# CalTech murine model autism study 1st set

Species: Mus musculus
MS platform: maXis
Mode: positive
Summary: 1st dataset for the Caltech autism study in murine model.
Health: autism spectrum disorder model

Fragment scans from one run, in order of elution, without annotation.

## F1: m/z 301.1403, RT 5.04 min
113.0556 9
131.0020 9
177.0287 13
192.9174 15
209.9841 11
218.9230 13
220.9931 11
232.8855 9
251.0964 18
255.0860 9
262.0078 12
270.0930 14
274.9820 10
283.1697 24
301.1443 100

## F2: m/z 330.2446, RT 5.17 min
111.1140 11
128.9811 10
131.0016 13
151.0184 19
175.9767 10
176.9908 13
184.9475 11
192.8655 11
200.9836 10
226.2477 32
235.8921 14
240.1038 16
241.2716 9
247.8822 12
248.9418 7
269.1964 10
273.9509 10
285.1570 11
296.9969 5
304.9112 10
308.9124 11
309.9078 8
311.1255 8
330.2398 100

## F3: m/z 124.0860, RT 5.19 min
84.9586 21
99.9499 14
107.0575 10
113.9625 9
124.0863 100

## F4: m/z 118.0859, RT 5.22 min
76.9396 9
118.0872 100

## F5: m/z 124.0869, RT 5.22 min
84.9561 22
109.0364 24
113.9646 16
116.9713 12
124.0898 100

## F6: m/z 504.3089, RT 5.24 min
88.0339 3
107.0368 2
119.0471 4
132.0230 5
133.0824 4
145.9941 4
156.8882 3
164.0099 5
195.0004 7
228.9071 5
229.9676 3
292.8092 3
308.9555 4
321.0769 3
341.3075 19
342.3051 3
363.9324 3
371.0755 2
381.2950 3
401.1135 3
404.1029 3
419.1685 5
443.2523 7
444.0139 3
451.2101 4
461.2609 45
462.2667 21
465.8040 3
470.7389 4
471.2663 4
476.5453 6
476.8026 3
485.3459 4
487.2787 4
495.2254 6
504.3068 100

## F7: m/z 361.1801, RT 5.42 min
123.0142 7
143.1143 7
147.9683 6
163.0687 5
169.9436 6
189.0117 6
189.0929 6
202.0478 8
215.0897 6
219.0213 6
255.0332 4
256.2657 6
267.0547 5
271.8562 6
288.8462 5
300.2611 5
304.1289 5
328.2280 4
329.3321 6
338.1531 13
342.2421 7
345.2242 8
359.2415 7
361.1790 100

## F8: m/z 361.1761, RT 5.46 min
84.0409 13
88.0350 11
177.9731 16
182.0606 5
203.0328 16
210.9694 10
228.9822 8
237.0251 6
242.8829 12
246.9871 16
255.0870 10
268.2686 9
281.8718 12
286.9237 13
316.9907 7
322.9067 14
335.0070 9
338.1502 14
361.1750 100

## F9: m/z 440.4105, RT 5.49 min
95.0877 5
102.0897 6
115.0330 3
137.0484 5
141.1582 3
172.9373 5
173.1530 4
188.0541 4
216.0434 5
217.9275 3
218.9009 5
229.0736 4
230.9889 3
241.1526 4
246.2066 3
260.9844 3
283.2583 7
284.0753 3
284.2703 3
300.2935 9
301.2878 5
313.0865 4
317.1388 5
340.2746 3
340.3167 18
341.3206 8
351.8664 4
356.0848 3
367.3525 3
377.8755 2
397.9571 4
402.9387 5
407.6798 4
425.2962 4
428.6812 2
440.4116 100

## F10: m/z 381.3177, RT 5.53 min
116.9826 12
131.0879 16
159.1258 22
161.0245 11
163.0126 11
173.1492 14
174.1359 10
179.0249 17
185.1343 34
195.1204 40
196.0990 12
206.0956 10
211.1433 13
214.9023 15
229.1602 12
230.1496 10
231.1787 11
246.7579 21
252.9178 16
255.9210 11
257.1844 10
279.2227 11
281.0027 10
299.9522 10
307.8229 12
310.8458 15
320.9049 24
331.1387 15
335.8524 16
337.8322 10
358.9070 15
363.3177 24
364.3162 14
365.3237 43
379.1817 12
381.3176 100

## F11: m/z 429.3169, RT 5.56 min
95.0869 7
149.1287 6
179.1151 11
187.1250 7
188.0098 7
191.0972 7
194.8693 6
241.0770 7
252.9511 9
278.8507 8
283.8464 8
308.9456 4
312.9270 10
333.0087 7
335.1690 4
339.8156 5
350.9139 4
358.4085 6
370.9580 5
376.8347 8
381.6536 7
384.8653 7
384.9207 5
387.3395 8
395.2868 4
399.2674 8
404.9520 4
411.1666 7
427.3570 4
429.3180 100

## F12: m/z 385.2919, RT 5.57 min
141.0957 11
145.0634 9
164.1051 13
173.1330 11
184.0638 9
186.0147 9
210.8752 9
214.0128 8
215.1456 9
225.1651 11
243.9946 8
264.0485 8
266.8620 8
284.0859 8
285.9771 9
302.8557 12
311.1634 11
313.8777 8
324.8029 6
326.7959 7
328.8708 8
329.1678 11
337.4022 9
340.3618 7
341.8488 7
342.2893 7
343.8863 8
349.0202 7
360.1970 5
381.7642 10
383.3352 17
385.2971 100

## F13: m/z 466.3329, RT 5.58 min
83.0856 9
136.9290 16
155.0112 10
187.0004 13
196.8495 7
208.0616 7
212.8807 14
253.0789 16
263.9560 14
287.9717 8
289.8412 8
294.2536 10
294.3156 100
295.3245 26
302.1107 10
312.3256 23
353.0937 7
360.7128 12
383.2183 8
393.2986 10
396.8043 8
402.8084 9
403.2447 7
405.9932 8
407.2057 10
407.9813 8
411.1435 10
420.1549 10
421.2041 10
423.9812 7
428.8997 10
452.5202 7
462.4840 7
463.3195 6
464.2825 8
466.3292 96

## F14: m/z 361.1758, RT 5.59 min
90.0642 3
90.9749 4
155.0778 7
163.0727 4
170.9412 6
184.0752 4
195.1127 5
223.8534 5
223.9660 5
231.9946 4
241.9710 3
255.8939 5
258.8545 5
262.8517 3
267.9852 4
268.2691 5
277.9399 4
279.0056 3
296.8070 6
300.7924 4
332.8238 3
334.8740 4
335.2744 5
335.8383 5
336.6741 7
337.4146 8
359.1974 5
359.2729 3
361.1749 100

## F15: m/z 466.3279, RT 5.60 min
84.0772 8
139.0066 6
155.0108 24
169.9057 11
183.0442 9
196.8568 7
211.9659 9
234.0582 6
235.1210 10
240.0952 9
270.9341 7
275.0022 5
287.1267 10
294.3145 63
295.3157 14
312.3278 16
315.0186 4
321.9299 9
337.2717 11
338.2776 7
360.9264 10
381.7962 5
390.7474 10
392.3060 19
393.2921 7
415.8839 11
419.1178 6
420.2044 6
423.2988 8
431.0224 6
437.1786 5
448.3077 14
464.1542 6
466.3315 100

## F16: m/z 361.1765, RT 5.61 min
103.0006 10
113.0611 12
142.0246 11
155.1079 10
208.8711 9
213.1588 7
236.8726 6
242.8373 8
270.9008 9
276.9420 10
286.1749 12
287.0596 7
312.2178 13
315.9603 9
343.2473 9
358.8824 10
361.1743 100

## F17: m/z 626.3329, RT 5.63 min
85.1000 12
175.0570 18
186.0096 12
212.0979 7
225.1295 9
282.9091 8
286.9393 8
300.8996 9
329.1127 7
341.3092 13
354.3031 7
360.0626 7
394.9651 7
433.1394 9
434.4470 11
436.1499 9
441.1814 7
441.3187 100
441.3663 7
442.3235 33
443.3330 9
444.8173 10
461.2630 6
465.3972 8
510.7746 12
539.2925 9
563.6249 9
564.6933 6
574.6797 11
580.2895 7
589.1327 6
592.1470 11
609.2744 6
622.9914 6
623.0511 21
624.0394 7

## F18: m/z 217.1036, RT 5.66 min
133.9303 20
135.9249 4
139.9990 7
151.9364 9
158.9938 7
174.9687 10
177.0121 6
190.9189 6
192.9069 10
192.9673 6
196.0875 4
212.9924 7
217.1064 100

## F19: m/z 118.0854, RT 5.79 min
76.9295 15
118.0861 100

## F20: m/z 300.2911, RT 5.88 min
119.0742 5
121.0643 17
142.0122 11
177.0163 14
186.9917 16
188.8698 12
213.1825 14
234.8391 7
237.0533 10
239.1799 12
249.0630 11
253.9097 10
255.0177 8
257.0952 14
271.1735 11
282.2787 16
283.2365 13
298.3514 10
300.2933 100

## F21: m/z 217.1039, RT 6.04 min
112.9692 10
139.0012 5
147.0889 9
156.1025 10
156.8878 7
174.9563 6
208.8781 5
217.1053 100

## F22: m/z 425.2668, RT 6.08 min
87.0997 2
117.0660 3
118.9811 2
144.1037 3
170.0006 4
189.0779 3
190.0069 3
198.9779 3
198.9976 3
234.8269 2
240.9959 4
245.1110 3
287.9608 5
297.9244 3
304.1131 2
314.6991 4
329.1457 3
339.2646 2
364.0128 3
381.1810 2
383.2117 2
387.3259 3
401.2369 2
406.1116 3
409.2861 3
415.1311 4
419.1958 4
421.7292 2
422.2589 6
422.7359 3
425.2673 100

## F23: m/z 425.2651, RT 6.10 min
89.0632 9
132.9943 5
134.9887 5
136.0610 6
146.0526 3
147.9857 8
214.9299 8
226.0629 7
229.9228 5
240.9120 6
241.9655 6
246.9908 5
267.0929 5
286.0134 5
298.8814 6
298.9561 5
299.1341 6
311.1913 7
331.1812 5
331.9591 5
349.4031 5
357.2401 8
367.1485 3
372.7441 7
383.1748 5
385.2314 3
395.2177 5
405.4124 3
409.3582 3
416.1172 6
422.7672 12
423.1025 4
423.2632 5
423.7580 6
425.2647 100

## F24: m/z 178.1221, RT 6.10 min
94.8948 4
118.9428 8
119.0480 22
132.9596 7
141.9831 5
149.9176 12
178.1235 100

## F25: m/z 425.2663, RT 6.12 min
82.9225 11
85.0274 23
131.0138 6
136.0738 9
137.0365 12
158.9963 7
169.0620 9
197.0855 5
198.9522 10
202.9166 7
203.0729 11
246.9854 7
252.8193 8
261.1118 9
263.9284 11
274.9505 5
276.9275 4
297.0126 10
314.7793 6
337.6699 11
348.8487 8
351.1328 10
380.2286 7
383.8183 6
386.4552 4
388.4428 4
404.9185 8
406.9656 11
418.7648 7
423.1827 9
423.2235 4
423.3020 7
423.3453 5
423.3810 11
425.2662 100

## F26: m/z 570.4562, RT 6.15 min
89.0603 40
90.0635 8
104.1068 7
105.8506 5
119.9528 5
132.0112 7
133.0693 9
133.0863 11
134.0882 10
148.0031 6
154.0002 9
174.0170 6
177.1054 7
224.0592 7
285.7940 6
317.8188 5
320.9180 7
328.9159 8
351.8224 6
356.8239 5
371.2267 42
372.2247 6
391.2062 6
442.2571 5
478.3253 6
484.8491 6
507.8788 5
512.2078 6
519.6790 5
534.2161 6
541.1798 5
553.4354 11
562.8535 6
564.6077 5
565.9548 5
570.4520 100

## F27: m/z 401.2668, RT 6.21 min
137.0646 9
167.0090 2
182.9760 5
188.0958 5
225.8889 5
245.0661 5
272.8157 4
310.0886 6
317.8634 3
337.1988 5
339.2072 4
340.2289 5
342.8358 5
357.2325 5
359.2578 5
361.8911 5
376.9362 5
383.2070 6
383.2986 10
392.8703 7
397.3776 3
398.7525 8
399.1948 4
399.3117 100
401.2626 68

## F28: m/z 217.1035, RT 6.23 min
97.9957 11
151.9343 7
152.9576 15
156.8917 9
175.9945 10
177.0203 9
194.9597 9
217.1042 100

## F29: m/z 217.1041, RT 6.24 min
87.0576 13
92.8978 6
95.0834 7
116.0721 11
121.0994 6
130.9639 6
133.9293 7
136.0706 4
153.9408 8
192.9609 6
206.1234 7
209.8894 9
217.1046 100

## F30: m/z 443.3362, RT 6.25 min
96.0884 4
124.1200 3
141.0635 6
153.0882 2
163.0140 4
182.9530 4
233.0737 3
234.9794 3
253.9562 4
258.8664 3
304.0579 5
309.0963 3
327.8803 3
354.2925 2
395.2657 2
419.0658 2
419.2645 3
422.7603 6
441.1436 3
443.3354 100

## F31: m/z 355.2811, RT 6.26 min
97.1031 8
120.0896 6
131.0860 10
168.9157 7
204.9573 6
224.9963 8
243.9280 4
244.8984 5
245.1865 10
268.9075 11
276.9537 6
284.1699 9
284.9979 9
297.1480 10
315.9159 6
331.2955 28
353.2548 10
353.4215 5
355.2801 100

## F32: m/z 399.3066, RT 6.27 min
167.0852 8
172.9608 12
185.8919 7
186.0069 8
230.8683 8
243.0598 9
252.1914 10
269.1884 7
283.1568 10
294.9615 6
311.1736 10
335.9416 14
336.9008 6
338.2065 6
339.2216 10
351.2631 8
351.8933 8
358.8627 7
369.8700 7
374.8523 15
378.7640 6
379.0087 10
379.3083 13
391.8733 5
397.0967 10
397.3070 11
399.3078 100

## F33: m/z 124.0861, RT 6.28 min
82.0241 8
124.0869 100

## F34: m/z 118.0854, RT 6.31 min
86.9429 9
107.0191 11
118.0864 100

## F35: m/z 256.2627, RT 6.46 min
74.9324 5
88.0760 7
103.0367 5
115.9625 4
126.9649 5
142.9464 6
167.9744 6
174.8993 6
179.9922 7
198.9069 6
216.9709 5
218.9044 5
232.9566 8
232.9962 5
238.9504 4
239.0849 3
239.1441 4
250.9690 5
251.9118 10
256.2641 100

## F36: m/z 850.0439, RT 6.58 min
87.0456 12
111.0404 8
182.8879 8
184.0735 8
217.1198 7
230.9246 11
249.9256 7
268.8516 7
284.9809 7
296.0404 7
309.1793 9
348.0587 9
380.9023 13
432.1363 7
454.0518 7
496.3483 7
505.8739 11
524.5245 12
543.8354 8
567.2684 9
646.4117 9
656.4821 8
656.9622 7
675.9873 8
783.9089 7
787.3059 10
801.5055 9
808.0014 100
809.0084 23
810.0073 7
812.2758 18
832.6191 9
846.5616 8
847.6084 12
848.4402 9
850.0410 24

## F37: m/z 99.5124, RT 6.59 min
80.0419 34
87.0029 48
88.0033 100
88.0266 53

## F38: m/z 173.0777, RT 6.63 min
128.9893 8
130.1657 12
130.9668 9
133.9262 11
149.9469 10
154.9637 13
155.1392 9
155.9783 14
173.0788 100

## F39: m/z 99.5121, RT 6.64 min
86.9991 52
88.0005 40
97.0069 100
98.0062 49

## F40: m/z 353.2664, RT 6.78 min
112.0281 7
141.0661 3
204.9515 2
211.9724 4
233.1873 4
239.0844 6
248.0610 4
249.0587 5
249.9333 3
311.1464 2
311.9519 3
329.1685 3
331.3035 14
332.8188 3
335.2070 4
351.1952 4
351.2650 8
351.7614 8
353.2658 100
